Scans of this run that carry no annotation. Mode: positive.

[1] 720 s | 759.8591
117.095 4
402.263 4
409.269 5
431.284 4
433.279 4
438.290 4
447.295 3
460.304 5
467.309 5
489.326 5
496.331 4
505.337 3
518.345 4
525.355 3
547.368 3
723.493 3
737.506 3
759.859 100

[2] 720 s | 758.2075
117.095 68
175.136 84
402.262 60
409.269 95
431.283 100
438.290 72
447.294 79
460.300 79
467.311 75
489.324 80
496.333 60
505.338 71
563.378 54
576.389 54
621.421 57
679.463 73
723.489 75
737.502 61

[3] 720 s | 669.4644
117.095 18
158.968 14
226.953 27
388.246 18
475.312 21
482.323 16
540.359 18
569.373 15
665.959 66
666.207 100
666.458 69
666.711 40
666.776 14
666.954 46
667.203 43
667.455 40
667.700 24
667.781 19

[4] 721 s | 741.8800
117.095 50
380.248 48
389.253 60
409.270 83
438.290 93
438.793 49
447.295 87
467.312 100
467.814 57
496.334 86
496.832 43
505.337 58
525.354 69
554.374 50
563.379 50
621.419 58
679.463 66
737.503 77

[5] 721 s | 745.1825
117.095 4
380.248 5
389.253 6
409.270 7
438.291 9
438.791 5
447.294 7
467.312 8
467.813 5
496.332 9
496.833 5
525.352 7
554.374 5
563.378 4
621.419 5
679.464 6
737.504 7
745.183 100

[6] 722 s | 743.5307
117.095 61
175.136 54
380.248 59
389.253 57
409.269 77
438.291 100
438.791 50
447.294 77
467.310 97
496.332 87
505.337 65
525.351 63
554.373 46
563.377 58
621.419 64
679.463 76
737.502 70
740.503 46

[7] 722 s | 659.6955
158.966 5
226.955 7
438.287 7
453.291 7
475.312 4
482.317 4
482.820 4
497.325 5
504.329 6
526.340 4
533.349 4
554.381 4
562.370 4
584.391 4
656.198 8
656.444 9
656.699 6
659.695 100

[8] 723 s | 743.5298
117.095 54
175.136 48
380.248 69
389.253 62
409.269 79
438.290 93
438.793 43
447.293 77
467.311 100
496.332 90
496.834 46
505.336 67
525.353 71
554.372 56
563.378 60
621.419 70
679.463 79
737.504 88

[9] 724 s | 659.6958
117.094 4
216.928 4
226.953 5
417.267 6
419.266 4
438.290 6
447.293 5
467.312 6
482.312 5
504.339 5
511.341 4
540.352 4
541.352 4
555.366 4
591.892 4
656.444 10
656.693 5
659.695 100

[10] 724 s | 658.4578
175.137 45
389.248 48
395.251 48
424.274 44
439.284 54
446.289 51
468.309 37
482.318 56
496.334 38
504.329 36
511.334 58
525.350 70
540.355 53
645.187 40
655.939 100
656.193 96
656.444 81
656.697 45

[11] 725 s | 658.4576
216.926 71
226.952 47
380.242 38
395.254 44
417.263 46
431.282 48
453.300 50
468.302 37
475.309 55
496.327 46
511.347 44
591.398 40
598.399 45
651.436 42
655.935 45
656.193 100
656.448 53
656.697 49

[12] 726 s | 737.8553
117.095 87
175.136 74
233.177 57
380.249 60
389.251 75
409.268 92
438.290 100
438.792 41
447.292 97
467.312 98
496.331 92
496.831 41
505.335 91
525.350 64
554.373 50
563.376 80
621.420 66
679.459 79

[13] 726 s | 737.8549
117.095 78
175.135 66
186.127 44
233.178 40
380.247 40
389.252 71
409.269 63
438.289 71
447.294 81
467.310 100
496.332 83
496.832 34
505.336 68
525.351 63
554.373 47
563.376 61
621.419 69
679.461 65

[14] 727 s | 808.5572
99.085 4
117.095 5
157.126 4
175.137 5
417.269 4
438.292 5
446.287 4
467.309 3
475.308 7
496.331 4
505.332 3
525.354 3
533.856 4
562.368 4
620.416 4
753.497 3
759.524 5
808.555 100

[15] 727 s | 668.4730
117.095 31
158.967 23
175.137 26
226.956 32
409.263 28
438.286 34
460.301 21
467.309 45
489.327 21
496.327 39
554.372 25
563.373 29
648.690 21
665.957 71
666.210 100
666.459 87
666.712 54
666.952 26

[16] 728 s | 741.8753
117.095 53
380.247 57
389.252 58
409.267 76
438.289 96
438.790 49
447.294 85
467.309 100
467.812 49
496.331 95
496.832 54
505.335 65
525.352 77
554.374 50
563.376 58
621.419 63
679.460 73
737.503 81

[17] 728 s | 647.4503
117.095 26
175.137 37
226.955 25
388.246 30
446.286 44
447.294 30
453.293 41
511.333 28
525.852 34
540.357 26
554.374 39
562.373 37
563.373 28
644.930 100
645.182 100
645.433 88
645.685 33
647.442 41

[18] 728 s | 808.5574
117.096 6
157.124 3
175.136 4
409.267 4
438.290 3
446.287 5
447.293 4
467.309 4
475.306 4
496.332 3
504.326 5
533.350 4
562.368 4
563.379 3
591.390 4
759.854 3
795.543 4
808.555 100

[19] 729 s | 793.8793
117.095 6
395.255 4
409.270 5
424.273 6
438.290 6
453.293 5
467.307 5
482.314 5
505.334 4
511.336 5
525.353 5
540.357 4
679.457 4
737.505 4
744.845 13
745.182 15
745.515 8
793.879 100

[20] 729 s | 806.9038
99.085 67
117.094 91
157.125 76
175.136 100
405.244 64
409.272 60
438.290 85
446.284 71
446.792 60
475.306 91
496.329 75
505.334 63
562.368 91
562.873 63
563.374 60
621.417 63
679.458 82
795.547 71

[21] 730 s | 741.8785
117.095 46
380.247 54
389.252 50
409.269 76
438.290 87
447.294 73
467.311 100
467.812 47
496.331 72
496.834 45
505.336 54
525.354 62
554.371 53
563.378 50
583.396 39
621.419 47
679.462 62
737.504 71

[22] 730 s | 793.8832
117.095 5
157.126 5
175.136 5
409.268 6
419.262 4
438.290 4
453.294 4
467.314 6
482.319 6
496.331 5
511.336 4
511.838 4
679.455 4
744.847 9
745.180 9
745.515 8
767.515 4
793.881 100

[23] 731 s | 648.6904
388.247 5
402.261 6
424.274 8
431.277 9
439.283 5
446.289 5
447.290 5
460.304 8
467.316 6
482.314 7
518.346 5
554.372 7
576.393 5
607.408 5
645.433 6
646.424 6
646.932 8
648.691 100

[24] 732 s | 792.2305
117.095 44
157.127 25
175.136 26
409.267 28
419.264 26
424.276 32
438.292 28
453.295 41
467.310 24
482.314 30
525.355 27
540.361 23
709.469 25
737.509 25
744.850 66
745.180 100
745.515 81
745.851 37

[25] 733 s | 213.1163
119.065 7
131.061 4
146.093 4
173.097 17
213.116 100

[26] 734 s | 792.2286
99.085 44
117.096 78
157.125 35
175.135 46
226.952 41
389.250 30
395.254 47
477.305 34
482.315 32
540.359 39
593.393 30
621.419 53
651.428 37
709.470 31
737.501 56
744.849 79
745.188 100
745.511 86

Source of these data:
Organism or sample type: Mus musculus
MS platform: impact
Infection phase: post
Treatment: Trypanosoma cruzi infection (CL+Luc)
Time: day 64 post-infection
Material: feces
Extract: 50% methanol
Method: LC-MS C18 positive ESI, maXis Impact
Health: Chagas disease (infected)
Latitude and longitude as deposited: 32.84 N, 117.26 W
